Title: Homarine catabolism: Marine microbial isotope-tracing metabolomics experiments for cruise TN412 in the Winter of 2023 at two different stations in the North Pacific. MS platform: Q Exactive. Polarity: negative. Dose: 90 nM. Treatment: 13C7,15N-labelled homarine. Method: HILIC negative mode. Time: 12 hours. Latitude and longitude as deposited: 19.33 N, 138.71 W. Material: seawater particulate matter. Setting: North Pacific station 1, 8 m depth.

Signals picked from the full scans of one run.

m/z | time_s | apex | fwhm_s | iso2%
159.102 | 153 | 2.3e4 | 10 | -
88.987 | 153 | 2.3e4 | 7 | -
206.046 | 154 | 5.2e4 | 10 | -
187.061 | 154 | 4.4e4 | 16 | -
326.852 | 155 | 7.4e4 | 23 | -
133.086 | 157 | 2.5e4 | 9 | -
228.932 | 158 | 3.9e4 | 18 | -
287.993 | 158 | 3.7e4 | 14 | -
222.970 | 158 | 3.4e4 | 14 | -
101.023 | 158 | 3.0e4 | 23 | -
143.071 | 159 | 3.4e4 | 19 | -
227.058 | 159 | 4.6e4 | 27 | -
236.861 | 159 | 4.6e4 | 18 | -
409.932 | 159 | 3.8e4 | 9 | -
382.819 | 159 | 3.4e4 | 19 | -
94.992 | 159 | 3.4e4 | 7 | -
265.130 | 160 | 8.6e4 | 19 | -
114.935 | 160 | 7.8e4 | 6 | -
95.975 | 160 | 4.0e4 | 15 | -
448.791 | 160 | 2.6e4 | 12 | -
209.045 | 162 | 8.4e4 | 21 | -
164.899 | 162 | 3.7e4 | 7 | -
227.202 | 162 | 3.3e4 | 13 | -
244.906 | 163 | 8.9e4 | 75 | -
162.902 | 163 | 4.8e4 | 9 | -
198.905 | 163 | 3.2e4 | 14 | -
71.013 | 164 | 3.9e4 | 15 | -
206.163 | 165 | 3.6e4 | 9 | -
228.932 | 166 | 4.1e4 | 16 | -
184.007 | 167 | 4.0e4 | 40 | -
61.011 | 167 | 3.7e4 | 8 | -
116.959 | 168 | 2.1e5 | 87 | -
83.024 | 168 | 1.6e5 | 9 | -
366.845 | 169 | 4.4e4 | 41 | -
101.980 | 169 | 2.1e4 | 7 | -
162.959 | 170 | 5.9e4 | 38 | -
114.935 | 170 | 5.9e4 | 6 | -
111.019 | 170 | 3.7e4 | 61 | -
239.107 | 170 | 3.6e4 | 16 | -
249.046 | 171 | 3.1e4 | 9 | -
